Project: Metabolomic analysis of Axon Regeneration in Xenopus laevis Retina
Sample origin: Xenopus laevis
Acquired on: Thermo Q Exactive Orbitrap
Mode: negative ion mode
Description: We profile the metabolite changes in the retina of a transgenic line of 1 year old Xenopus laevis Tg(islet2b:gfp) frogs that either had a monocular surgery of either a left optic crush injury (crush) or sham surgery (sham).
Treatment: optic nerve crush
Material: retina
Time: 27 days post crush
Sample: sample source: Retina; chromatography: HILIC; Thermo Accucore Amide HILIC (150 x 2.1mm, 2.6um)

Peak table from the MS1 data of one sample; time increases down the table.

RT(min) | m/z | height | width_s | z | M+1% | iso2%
10.08 | 166.8324 | 5.4e3 | 15 | - | - | -
10.08 | 170.9435 | 5.3e3 | 7 | - | - | -
10.08 | 93.0067 | 5.1e3 | 6 | - | - | -
10.08 | 172.9934 | 4.7e3 | 10 | - | - | -
10.08 | 170.8325 | 3.9e3 | 15 | - | - | -
10.08 | 232.9146 | 3.4e3 | 25 | - | - | -
10.08 | 238.9316 | 3.1e3 | 20 | - | - | -
10.08 | 272.9318 | 3.1e3 | 10 | - | - | -
10.08 | 168.8355 | 3.0e3 | 18 | - | - | -
10.08 | 218.9631 | 2.9e3 | 12 | - | - | -
10.08 | 187.8604 | 2.3e3 | 9 | - | - | -
10.08 | 218.9596 | 2.2e3 | 10 | - | - | -
10.08 | 107.9927 | 2.1e3 | 8 | - | - | -
10.08 | 257.9191 | 1.9e3 | 20 | - | - | -
10.08 | 148.9489 | 1.9e3 | 20 | - | - | -
10.08 | 206.9441 | 1.8e3 | 12 | - | - | -
10.08 | 192.9283 | 1.6e3 | 9 | - | - | -
10.08 | 422.2304 | 1.6e3 | 7 | - | - | -
10.11 | 789.4354 | 1.8e3 | 10 | - | - | -
10.20 | 80.9736 | 3.2e4 | 4 | - | - | -
10.20 | 105.0181 | 2.4e4 | 6 | - | - | -
10.20 | 82.9706 | 1.1e4 | 4 | - | - | -
10.20 | 92.0058 | 8.4e3 | 5 | - | - | -
10.24 | 180.9724 | 2.4e4 | 4 | - | - | -
10.24 | 132.8668 | 1.7e4 | 5 | - | - | -
10.24 | 127.0002 | 1.5e4 | 3 | - | - | -
10.24 | 248.9605 | 1.4e4 | 5 | - | - | -
10.24 | 316.9481 | 6.2e3 | 5 | - | - | -
10.24 | 330.9637 | 3.2e3 | 5 | - | - | -
10.24 | 264.9346 | 2.8e3 | 24 | - | - | -
10.24 | 119.9459 | 2.7e3 | 37 | - | - | -
10.25 | 262.9763 | 3.7e3 | 6 | - | - | -
10.25 | 129.9747 | 3.6e3 | 27 | - | - | -
10.32 | 178.9423 | 3.1e3 | 10 | - | - | -
10.32 | 210.9312 | 2.4e3 | 35 | - | - | -
10.32 | 270.9750 | 2.2e3 | 10 | - | - | -
10.34 | 87.7190 | 1.7e3 | 9 | - | - | -
10.34 | 789.4527 | 1.6e3 | 12 | - | - | -
10.38 | 132.8668 | 1.9e4 | 3 | - | - | -
10.38 | 164.9265 | 1.1e4 | 7 | - | - | -
